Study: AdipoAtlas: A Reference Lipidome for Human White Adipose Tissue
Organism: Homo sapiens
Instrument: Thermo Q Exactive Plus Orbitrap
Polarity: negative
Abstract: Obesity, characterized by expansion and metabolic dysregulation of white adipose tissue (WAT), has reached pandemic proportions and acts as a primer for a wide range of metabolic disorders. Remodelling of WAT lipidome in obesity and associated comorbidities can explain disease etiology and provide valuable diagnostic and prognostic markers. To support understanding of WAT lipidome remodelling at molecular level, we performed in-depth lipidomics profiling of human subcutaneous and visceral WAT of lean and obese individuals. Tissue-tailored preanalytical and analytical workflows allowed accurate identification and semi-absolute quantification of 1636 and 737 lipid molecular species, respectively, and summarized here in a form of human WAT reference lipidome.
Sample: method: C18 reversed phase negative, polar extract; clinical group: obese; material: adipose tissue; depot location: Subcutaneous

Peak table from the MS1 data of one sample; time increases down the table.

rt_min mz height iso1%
17.90 872.563 9.2e5 48
17.90 807.585 3.9e5 18
17.90 581.526 9.2e4 37
17.90 934.534 6.8e4 -
17.90 201.146 4.2e4 -
17.90 794.547 1.1e5 56
17.91 178.978 1.6e5 -
17.93 100.905 1.4e5 -
17.93 745.557 4.6e4 -
17.94 724.528 3.8e5 -
17.94 802.616 2.4e5 29
17.94 940.550 1.8e5 -
17.94 822.565 1.1e5 61
17.94 115.920 8.4e4 -
17.94 768.555 6.1e4 43
17.95 178.978 1.6e5 -
17.98 801.613 4.7e5 -
17.98 584.526 4.1e5 38
17.98 775.550 1.0e5 38
17.98 840.612 5.6e4 -
17.98 862.535 4.1e4 -
17.98 844.563 3.7e4 51
17.99 716.523 6.8e5 46
17.99 922.579 2.7e5 -
17.99 725.532 1.7e5 24
17.99 941.554 8.9e4 31
17.99 853.644 6.9e4 65
17.99 924.585 4.8e4 -
17.99 869.599 3.9e4 58
18.00 742.539 3.7e5 -
18.02 115.921 9.0e4 -
18.03 772.594 4.5e4 -
18.03 744.544 4.5e4 -
18.03 226.966 6.8e4 -
18.04 132.868 1.1e6 -
18.04 178.978 1.9e5 -
18.04 115.920 1.0e5 -
18.04 718.529 8.0e4 -
18.05 990.566 7.0e4 -
18.07 132.868 1.0e6 -
18.07 134.865 6.2e5 -
18.07 736.529 2.1e5 49
18.07 743.542 1.7e5 -
18.07 923.582 1.6e5 -
18.07 880.607 1.5e5 49
18.07 633.557 6.8e4 -
18.07 784.511 6.4e4 46
18.08 857.608 6.8e4 35
18.08 1008.538 4.0e4 -
18.10 226.966 9.9e4 -
18.10 788.544 5.3e4 -
18.10 634.561 3.7e4 -
18.10 115.921 1.1e5 -
18.12 857.610 6.0e4 -
18.12 902.514 4.7e4 58
18.13 134.865 6.8e5 -
18.13 834.527 1.8e5 53
18.16 628.552 7.9e4 39
18.16 160.976 6.3e4 -
18.18 800.581 3.9e4 55
18.18 789.612 3.8e4 -
18.19 770.569 4.5e4 -
18.20 178.978 2.1e5 -
18.23 830.632 3.7e4 -
18.26 132.868 1.2e6 -
18.26 898.579 9.9e5 48
18.26 134.865 7.1e5 -
18.26 966.566 3.1e5 52
18.26 820.563 1.0e5 59
18.26 596.526 9.7e4 42
18.26 115.021 7.6e4 -
18.26 888.550 5.4e4 52
18.27 750.544 6.6e5 45
18.27 792.576 1.3e5 46
18.27 1034.554 1.2e5 -
18.27 776.561 1.0e5 -
18.27 960.549 7.3e4 48
18.27 1028.537 4.6e4 60
18.27 862.596 3.8e4 54
18.29 226.966 2.0e5 -
18.35 810.527 1.2e5 53
18.36 742.539 8.1e5 52
18.36 774.544 3.5e5 49
18.36 777.613 1.7e5 45
18.36 818.532 7.8e4 56
18.36 160.976 7.8e4 -
18.36 1035.557 5.6e4 -
18.36 842.532 5.0e4 -
18.36 1102.541 4.7e4 51
18.36 878.514 4.4e4 47
18.36 712.529 4.3e4 -
18.39 160.976 9.3e4 -
18.40 568.531 2.7e5 37
18.40 629.480 9.9e4 40
18.42 160.976 9.7e4 -
18.42 656.499 9.2e4 -
18.42 654.500 5.6e4 -
18.42 333.898 4.6e4 -
18.45 134.865 1.1e6 -
18.46 655.496 2.2e5 -
18.46 223.028 3.9e4 -
18.47 158.978 6.0e5 -
18.47 584.518 8.6e4 40
18.47 165.041 4.0e4 -
18.48 313.078 6.5e4 21
18.48 620.562 7.0e4 46
18.49 239.060 1.0e5 -
18.50 594.547 1.1e6 -
18.53 789.611 1.4e5 42
18.54 595.550 4.3e5 23
18.54 160.976 9.2e4 -
18.54 789.584 7.1e5 21
18.54 856.569 2.1e5 47
18.54 925.560 4.4e4 30
18.54 738.508 3.7e4 -
18.56 818.592 2.2e5 47
18.56 924.595 1.4e5 -
18.56 858.614 1.2e5 -
18.56 898.541 6.4e4 46
18.56 992.582 5.7e4 64
18.56 841.644 4.0e4 -
18.57 830.553 1.5e5 52
18.59 762.565 1.1e6 45
18.59 856.607 9.2e5 50
18.59 838.597 6.9e5 50
18.59 906.584 9.6e4 53
18.59 924.557 9.0e4 -
18.59 925.599 8.2e4 32
18.59 992.543 3.8e4 45
18.61 974.571 3.8e4 59
18.64 840.602 9.4e4 15
18.66 158.978 5.6e5 -
18.67 768.555 2.4e5 40
18.67 768.516 2.2e5 45
18.67 836.503 6.8e4 50
18.67 728.550 6.5e4 -
18.67 680.515 6.3e4 -
18.67 815.628 5.3e4 -
18.67 116.921 3.7e4 -
18.67 681.511 2.2e5 43
18.67 707.527 1.1e5 52
18.67 674.513 5.7e4 51
18.67 159.975 4.3e4 -
18.68 864.612 4.5e4 -
18.72 886.519 2.1e5 -
18.72 955.510 5.1e4 29
18.72 880.502 4.5e4 -
18.73 818.532 6.1e5 56
18.73 1022.494 4.1e4 55
18.78 776.560 3.3e5 47
18.78 816.612 1.5e5 57
18.78 887.523 1.1e5 -
18.78 954.506 1.0e5 -
18.78 844.547 6.0e4 -
18.78 808.503 4.5e4 -
18.79 134.865 1.0e6 -
18.79 1236.802 4.3e4 -
18.81 160.976 9.5e4 -
18.82 134.865 9.5e5 -
18.82 1235.799 6.4e4 -
18.83 663.576 4.6e4 -
18.86 372.901 3.7e4 -
18.86 610.542 1.2e6 40
18.86 134.865 1.0e6 -
18.86 790.597 6.8e5 46
18.86 814.597 4.5e5 46
18.86 764.581 3.4e5 52
18.86 384.935 2.8e5 -
18.86 840.613 2.2e5 51
18.86 600.513 1.8e5 43
18.86 858.584 1.1e5 53
18.86 882.584 8.1e4 52
18.86 627.532 5.7e4 32
18.86 832.569 5.7e4 57
18.86 374.906 5.5e4 -
18.86 926.572 5.5e4 45
18.86 368.889 4.1e4 -
18.86 908.600 4.0e4 60
18.87 452.923 1.9e5 -
18.87 362.941 1.6e5 -
18.87 514.893 1.1e5 12
18.87 662.573 1.1e5 -
18.87 770.571 6.8e4 -
18.87 582.881 6.5e4 -
18.87 440.889 4.3e4 -
18.87 678.529 4.0e4 -
18.88 316.948 6.3e5 -
18.89 378.918 2.9e5 -
18.90 588.898 5.4e4 -
18.91 306.919 1.1e5 -
18.91 322.904 5.1e4 -
18.92 134.865 9.7e5 -
18.93 226.966 3.1e5 -
18.93 446.906 1.5e5 -
18.93 238.932 1.1e5 -
18.93 442.894 4.4e4 -
18.93 726.544 6.5e5 48
18.93 794.532 1.2e5 50
18.93 520.910 1.0e5 13
18.93 882.623 8.9e4 55
18.93 254.917 7.9e4 -
18.93 862.519 5.4e4 -
18.93 430.928 4.3e4 -
18.93 232.915 4.2e4 -
18.95 160.976 1.1e5 -
18.96 728.550 7.3e4 21
18.99 688.588 1.6e5 48
18.99 794.570 9.1e4 51
18.99 626.528 7.6e4 -
19.00 636.557 6.5e5 40
19.00 620.562 3.9e4 39
19.05 795.635 4.3e4 -
19.07 923.647 3.8e5 51
19.07 940.680 2.6e5 64
19.07 748.528 1.8e5 47
19.07 991.634 1.5e5 54
19.07 1008.667 7.7e4 62
19.07 1059.622 6.2e4 69
19.07 845.631 3.8e4 63
19.07 640.552 3.7e4 -
19.07 1034.683 3.7e4 -
19.08 134.865 9.0e5 -
19.08 723.516 2.0e5 30
19.08 966.695 1.5e5 52
19.11 722.513 4.3e5 -
19.11 858.623 1.3e5 50
19.12 135.011 6.5e4 -
19.14 776.560 5.1e4 44
19.15 804.632 1.0e6 -
19.15 134.865 7.9e5 -
19.15 871.616 2.8e5 -
19.15 939.603 1.1e5 -
19.15 852.657 4.5e4 -
19.15 1007.589 4.3e4 46
19.15 793.599 3.7e4 53
19.18 608.562 6.2e4 -
19.19 805.635 2.5e5 20
19.19 872.619 1.5e5 28
19.19 609.557 9.6e4 41
19.19 940.606 5.4e4 -
19.20 239.060 7.7e4 -
19.20 743.604 3.8e4 -
19.23 165.041 4.7e4 -
19.24 313.078 6.5e4 22
19.25 806.592 5.7e5 53
19.25 901.598 2.9e5 -
19.25 752.560 2.5e5 48
19.25 968.582 1.8e5 61
19.25 822.579 5.8e4 58
19.25 820.548 3.7e4 53
19.26 874.579 8.1e4 56
19.26 714.544 5.3e4 53
19.28 744.555 1.1e6 43
19.28 900.595 5.5e5 -
19.28 897.631 2.4e5 51
19.28 800.626 9.5e4 48
19.28 813.546 8.0e4 24
19.28 612.557 6.3e4 -
19.28 970.588 4.6e4 -
19.28 962.565 4.0e4 -
19.31 134.865 8.6e5 -
19.31 812.542 1.5e5 -
19.34 902.601 9.3e4 -
19.34 698.513 9.1e4 -
19.34 965.618 8.4e4 55
19.35 880.529 5.5e4 59
19.35 827.644 3.7e4 -
19.37 1037.572 4.4e4 -
19.39 1036.569 7.4e4 -
19.41 826.641 5.2e4 -
19.42 105.017 8.6e4 -
19.43 676.588 5.9e4 -
19.43 104.021 3.9e4 -
19.44 160.976 1.3e5 -
19.45 134.866 3.6e5 -
19.47 1033.606 3.8e4 -
19.50 625.561 5.2e4 28
19.51 100.904 1.5e5 -
19.53 624.557 1.4e5 -
19.56 875.686 7.0e4 -
19.56 778.575 3.1e5 48
19.56 648.594 7.7e4 46
19.56 846.563 5.3e4 60
19.56 210.884 3.8e4 -
19.57 683.527 2.9e5 -
19.57 716.523 7.7e4 59
19.57 712.553 7.4e4 44
19.57 724.529 4.3e4 -
19.57 934.690 4.3e4 61
19.58 709.543 1.1e5 58
19.59 158.978 1.0e6 -
19.59 650.573 6.1e4 48
19.60 310.931 4.7e5 -
19.61 876.689 3.7e4 28
19.62 288.936 7.1e4 -
19.62 665.536 3.9e4 -
19.63 766.539 1.4e5 53
19.63 684.531 1.3e5 25
19.63 658.517 6.2e4 39
19.63 1179.781 4.4e4 41
19.63 115.921 4.7e5 -
19.63 159.975 8.1e4 -
19.64 984.706 1.1e5 70
19.64 655.507 7.5e4 -
19.64 629.492 7.2e4 48
19.64 639.520 6.4e4 40
19.67 1178.778 6.8e4 -
19.68 372.901 5.2e4 -
19.68 356.924 3.9e4 -
19.69 158.978 1.1e6 -
19.69 158.975 6.7e5 -
19.69 378.918 5.8e5 7
19.69 160.976 1.5e5 -
19.69 596.562 1.3e5 46
19.69 527.447 1.2e5 40
19.69 682.531 7.5e4 -
19.69 116.921 7.0e4 -
19.69 1052.693 4.5e4 -
19.69 243.947 4.4e4 -
19.69 363.941 4.3e4 -
19.69 101.934 3.9e4 -
19.69 100.933 2.9e5 -
19.69 317.951 7.7e4 -
19.69 296.951 4.2e4 -
19.70 304.914 9.7e4 -
19.70 453.926 6.2e4 -
19.70 394.892 3.9e4 -
19.71 446.906 3.4e5 10
19.71 508.876 6.9e4 -
19.72 440.889 7.9e4 -
19.72 332.922 5.5e4 -
19.72 376.903 5.1e4 -
19.72 458.879 4.4e4 -
19.72 424.911 4.1e4 -
19.73 384.935 6.8e5 7
19.73 452.923 4.9e5 -
19.73 362.941 3.2e5 -
19.73 612.549 3.0e5 47
19.73 514.893 2.7e5 -
19.73 254.917 1.3e5 -
19.73 674.609 1.1e5 55
19.73 639.568 1.1e5 36
19.73 430.928 8.8e4 21
19.73 657.513 6.2e4 -
19.73 436.877 6.1e4 -
19.73 498.916 5.3e4 -
19.73 566.903 4.5e4 -
19.74 576.864 5.6e4 -
19.74 718.855 5.0e4 -
19.74 352.912 4.2e4 -
19.75 650.868 9.1e4 -
19.75 390.892 6.2e4 16
19.75 578.869 5.7e4 -
19.75 805.645 5.6e4 57
19.75 763.609 4.6e4 -
19.76 520.910 3.0e5 11
19.76 588.898 1.9e5 -
19.76 582.881 1.6e5 -
19.76 442.894 1.1e5 -
19.76 656.885 8.3e4 -
19.76 510.881 8.3e4 -
19.76 614.546 8.1e4 49
19.76 754.575 4.7e4 -
19.76 364.938 4.7e4 -
19.76 604.872 3.7e4 -
19.76 306.919 2.4e5 -
19.76 322.904 9.6e4 -
19.76 102.902 9.5e4 -
19.76 468.896 6.5e4 -
19.76 170.944 5.3e4 -
19.77 238.932 2.1e5 -
19.77 368.889 9.1e4 -
19.77 308.916 7.2e4 -
19.77 536.884 5.0e4 -
19.78 333.938 5.5e4 -
19.79 146.961 2.0e5 -
19.79 504.864 4.6e4 -
19.81 572.851 3.8e4 -
19.82 166.924 4.2e4 -
19.84 750.544 6.2e4 39
19.84 960.706 5.2e4 61
19.84 444.891 3.9e4 -
19.85 664.589 5.1e5 45
19.85 817.644 4.7e5 50
19.85 100.905 2.0e5 -
19.85 742.539 8.3e4 51
19.86 728.560 9.8e5 46
19.86 1016.725 3.1e5 69
19.86 796.547 1.9e5 43
19.86 864.535 1.0e5 41
19.86 654.560 9.7e4 -
19.86 1084.712 9.3e4 58
19.86 953.618 6.5e4 44
19.86 932.522 5.7e4 49
19.86 846.668 5.3e4 33
19.86 1006.696 3.8e4 74
19.86 968.711 3.8e4 58
19.87 885.631 1.2e5 56
19.87 778.576 1.0e5 57
19.88 160.976 1.4e5 -
